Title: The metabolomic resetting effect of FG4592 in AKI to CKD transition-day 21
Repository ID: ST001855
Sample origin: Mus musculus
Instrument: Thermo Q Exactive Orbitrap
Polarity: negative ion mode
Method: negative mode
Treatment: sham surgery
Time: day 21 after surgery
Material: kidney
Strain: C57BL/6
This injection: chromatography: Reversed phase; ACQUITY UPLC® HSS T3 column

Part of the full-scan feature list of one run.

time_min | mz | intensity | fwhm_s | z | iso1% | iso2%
3.72 | 273.891 | 1.0e5 | 30 | - | - | -
3.72 | 198.032 | 3.5e4 | 74 | - | - | -
3.72 | 353.032 | 8.1e4 | 6 | - | - | -
3.72 | 208.934 | 4.2e4 | 12 | - | - | -
3.73 | 159.978 | 5.0e5 | 4 | - | - | -
3.73 | 351.035 | 2.6e5 | 7 | - | - | -
3.74 | 153.048 | 3.4e4 | 12 | - | - | -
3.75 | 352.039 | 4.2e4 | 6 | - | - | -
3.75 | 134.894 | 8.7e5 | 2 | - | - | -
3.75 | 243.000 | 1.3e5 | 12 | - | - | -
3.75 | 259.130 | 7.0e4 | 9 | 1 | 18 | -
3.76 | 190.054 | 3.3e4 | 15 | - | - | -
3.77 | 279.996 | 4.2e4 | 12 | - | - | -
3.77 | 117.018 | 2.3e5 | 2 | - | - | -
3.79 | 145.049 | 1.6e5 | 13 | - | - | -
3.79 | 150.041 | 3.7e4 | 9 | - | - | -
3.80 | 122.023 | 4.6e5 | 25 | - | - | -
3.81 | 116.070 | 4.2e5 | 5 | - | - | -
3.81 | 143.914 | 3.1e5 | 21 | - | - | -
3.81 | 124.039 | 2.9e5 | 9 | - | - | -
3.81 | 144.044 | 1.2e5 | 9 | - | - | -
3.81 | 228.124 | 6.0e4 | 8 | - | - | -
3.81 | 195.913 | 3.7e4 | 25 | - | - | -
3.81 | 237.871 | 3.2e4 | 31 | - | - | -
3.81 | 101.023 | 8.8e5 | 13 | - | - | -
3.81 | 160.975 | 6.1e5 | 37 | - | - | -
3.81 | 118.050 | 2.2e5 | 3 | - | - | -
3.81 | 131.034 | 1.9e5 | 7 | - | - | -
3.81 | 196.903 | 9.2e4 | 57 | - | - | -
3.81 | 234.872 | 3.3e4 | 29 | - | - | -
3.82 | 159.978 | 5.1e5 | 9 | - | - | -
3.82 | 87.007 | 4.4e5 | 10 | - | - | -
3.82 | 104.034 | 1.9e5 | 20 | - | - | -
3.84 | 137.023 | 2.3e5 | 5 | - | - | -
3.84 | 190.054 | 3.6e4 | 15 | - | - | -
3.85 | 117.018 | 2.3e5 | 10 | - | - | -
3.85 | 130.050 | 2.0e5 | 7 | - | - | -
3.86 | 129.018 | 1.6e5 | 13 | - | - | -
3.87 | 126.030 | 9.0e4 | 7 | - | - | -
3.89 | 144.044 | 1.3e5 | 35 | - | - | -
3.91 | 134.894 | 7.5e5 | 2 | - | - | -
3.92 | 145.097 | 1.6e5 | 4 | - | - | -
3.92 | 216.853 | 3.6e4 | 55 | - | - | -
3.92 | 292.141 | 3.0e4 | 6 | - | - | -
3.93 | 146.960 | 1.3e5 | 11 | - | - | -
3.94 | 130.982 | 7.9e5 | 27 | - | - | -
3.94 | 132.980 | 1.2e5 | 25 | - | - | -
3.95 | 134.893 | 8.4e5 | 3 | - | - | -
3.95 | 112.984 | 4.3e5 | 9 | 1 | 3 | -
3.95 | 116.070 | 4.2e5 | 7 | - | - | -
3.95 | 137.023 | 2.6e5 | 12 | - | - | -
3.95 | 130.050 | 2.0e5 | 2 | - | - | -
3.95 | 144.065 | 1.8e5 | 4 | - | - | -
3.95 | 119.033 | 9.2e4 | 57 | - | - | -
3.95 | 366.046 | 6.5e4 | 12 | - | - | -
3.95 | 328.090 | 5.2e4 | 17 | - | - | -
3.95 | 283.082 | 3.9e4 | 16 | - | - | -
3.95 | 87.007 | 4.2e5 | 28 | - | - | -
3.95 | 145.097 | 1.7e5 | 17 | - | - | -
3.95 | 262.130 | 6.5e4 | 5 | - | - | -
3.95 | 238.870 | 3.4e4 | 36 | - | - | -
3.96 | 134.046 | 3.7e5 | 2 | - | - | -
3.96 | 118.050 | 2.1e5 | 7 | - | - | -
3.97 | 396.065 | 8.9e4 | 17 | - | - | -
3.98 | 145.049 | 1.4e5 | 1 | - | - | -
3.99 | 134.893 | 8.0e5 | 4 | - | - | -
3.99 | 272.884 | 1.6e5 | 82 | - | - | -
3.99 | 129.018 | 1.5e5 | 7 | - | - | -
3.99 | 350.072 | 3.3e4 | 16 | - | - | -
3.99 | 283.088 | 2.8e5 | 18 | 1 | 12 | -
3.99 | 151.025 | 1.9e5 | 1 | - | - | -
3.99 | 150.041 | 5.8e4 | 17 | - | - | -
3.99 | 256.920 | 5.0e4 | 29 | - | - | -
3.99 | 318.061 | 5.0e4 | 16 | - | - | -
4.00 | 126.030 | 9.8e4 | 75 | - | - | -
4.01 | 134.046 | 4.5e5 | 2 | - | - | -
4.01 | 101.023 | 8.6e5 | 30 | - | - | -
4.01 | 151.025 | 2.4e5 | 4 | - | - | -
4.01 | 116.034 | 2.4e5 | 33 | - | - | -
4.01 | 118.050 | 2.3e5 | 5 | - | - | -
4.01 | 104.034 | 1.7e5 | 6 | - | - | -
4.01 | 145.049 | 1.6e5 | 2 | - | - | -
4.01 | 187.108 | 7.8e4 | 8 | - | - | -
4.01 | 158.971 | 3.1e4 | 24 | - | - | -
4.02 | 117.018 | 2.4e5 | 3 | - | - | -
4.02 | 273.884 | 4.3e4 | 31 | - | - | -
4.03 | 145.049 | 1.5e5 | 11 | - | - | -
4.04 | 124.039 | 2.9e5 | 15 | - | - | -
4.05 | 203.049 | 4.6e4 | 17 | - | - | -
4.05 | 169.061 | 3.2e4 | 31 | - | - | -
4.06 | 117.018 | 2.2e5 | 2 | - | - | -
4.07 | 125.034 | 1.5e5 | 2 | - | - | -
4.07 | 118.050 | 2.0e5 | 16 | 1 | 6 | -
4.09 | 206.012 | 5.0e4 | 10 | - | - | -
4.09 | 117.018 | 2.2e5 | 2 | - | - | -
4.12 | 134.893 | 6.5e5 | 3 | - | - | -
4.13 | 112.984 | 4.0e5 | 6 | - | - | -
4.13 | 104.034 | 1.4e5 | 3 | - | - | -
4.14 | 159.978 | 4.3e5 | 7 | - | - | -
4.14 | 166.050 | 1.4e5 | 14 | - | - | -
